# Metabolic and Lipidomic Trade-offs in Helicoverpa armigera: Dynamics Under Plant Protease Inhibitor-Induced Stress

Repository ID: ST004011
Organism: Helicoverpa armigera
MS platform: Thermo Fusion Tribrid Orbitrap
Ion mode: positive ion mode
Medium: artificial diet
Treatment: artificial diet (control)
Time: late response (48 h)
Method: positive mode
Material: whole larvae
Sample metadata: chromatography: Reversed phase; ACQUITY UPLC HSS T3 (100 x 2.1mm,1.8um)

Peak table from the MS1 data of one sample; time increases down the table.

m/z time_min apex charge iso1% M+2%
890.700 14.08 2.6e5 - - -
989.738 14.08 2.4e5 1 78 -
755.675 14.08 2.4e5 - - -
222.944 14.08 2.3e5 - - -
229.197 14.08 1.9e5 - - -
854.723 14.08 1.8e5 1 69 -
865.690 14.08 1.7e5 - - -
411.362 14.08 1.6e5 - - -
819.717 14.08 1.4e5 - - -
726.660 14.08 1.4e5 - - -
229.448 14.08 1.3e5 - - -
947.768 14.08 1.3e5 - - -
1099.697 14.08 1.2e5 - - -
489.816 14.08 9.3e4 - - -
1001.850 14.08 9.1e4 - - -
533.842 14.08 8.8e4 - - -
634.876 14.08 6.5e4 - - -
852.767 14.11 8.1e5 1 39 21
752.676 14.11 6.7e5 1 59 45
890.833 14.11 5.3e5 - - -
890.848 14.11 2.6e5 - - -
1032.917 14.11 2.2e5 1 54 -
1054.876 14.11 1.3e5 - - -
511.829 14.11 7.9e4 - - -
1016.680 14.11 7.9e4 - - -
873.694 14.14 3.6e5 - - -
899.710 14.14 3.4e5 - - -
847.680 14.14 2.5e5 1 68 -
1058.932 14.14 1.4e5 - - -
438.379 14.14 1.3e5 - - -
910.750 14.17 5.6e5 1 48 -
883.737 14.17 4.1e5 - - -
655.570 14.17 1.6e5 - - -
680.692 14.17 1.5e5 - - -
362.926 14.17 6.2e4 - - -
887.710 14.20 5.4e5 1 54 -
909.751 14.20 5.1e5 - - -
835.679 14.20 2.9e5 - - -
959.845 14.20 2.8e5 - - -
319.284 14.20 2.7e5 - - -
809.665 14.20 2.1e5 - - -
724.682 14.20 1.8e5 1 50 -
957.825 14.20 1.2e5 - - -
465.143 14.20 1.1e5 - - -
226.951 14.20 7.3e4 - - -
836.733 14.23 1.0e6 1 51 -
930.813 14.23 6.8e5 1 69 -
913.726 14.23 6.3e5 - - -
933.831 14.23 5.9e5 - - -
771.647 14.23 4.4e5 - - -
666.639 14.23 4.0e5 1 46 -
1055.298 14.23 3.8e5 1 90 65
1054.296 14.23 3.2e5 - - -
829.708 14.23 2.9e5 - - -
965.738 14.23 2.5e5 1 72 -
223.197 14.23 2.1e5 - - -
489.314 14.23 2.0e5 - - -
949.784 14.23 2.0e5 - - -
940.743 14.23 1.7e5 - - -
868.710 14.23 1.7e5 - - -
1030.874 14.23 1.6e5 - - -
223.201 14.23 1.6e5 - - -
601.519 14.23 9.4e4 - - -
279.159 14.23 8.9e4 - - -
223.451 14.23 8.3e4 - - -
896.807 14.26 8.1e5 - - -
892.743 14.26 6.0e5 1 51 -
861.695 14.26 5.0e5 1 58 -
577.519 14.26 1.8e5 - - -
964.853 14.26 1.7e5 - - -
822.735 14.26 1.3e5 - - -
991.754 14.26 1.3e5 - - -
619.529 14.26 1.2e5 - - -
970.842 14.26 1.1e5 - - -
223.448 14.26 1.0e5 - - -
915.728 14.26 9.2e4 - - -
884.939 14.26 9.1e4 - - -
684.650 14.29 4.6e5 1 44 -
920.770 14.29 1.9e5 - - -
297.242 14.29 1.1e5 - - -
772.625 14.29 7.9e4 - - -
939.742 14.32 2.7e5 - - -
897.824 14.35 8.1e5 - - -
917.701 14.35 6.0e5 1 61 -
686.612 14.35 6.0e5 1 41 -
958.786 14.35 3.1e5 - - -
211.183 14.35 1.6e5 - - -
229.704 14.35 1.6e5 - - -
555.354 14.35 1.4e5 - - -
211.186 14.35 1.4e5 - - -
217.938 14.35 1.2e5 - - -
229.952 14.35 1.1e5 - - -
429.088 14.35 8.5e4 - - -
969.713 14.38 7.6e5 1 58 27
224.191 14.38 5.9e5 - - -
599.503 14.38 4.2e5 - - -
224.194 14.38 3.9e5 - - -
224.445 14.38 2.7e5 - - -
217.687 14.38 1.7e5 - - -
229.701 14.38 1.5e5 - - -
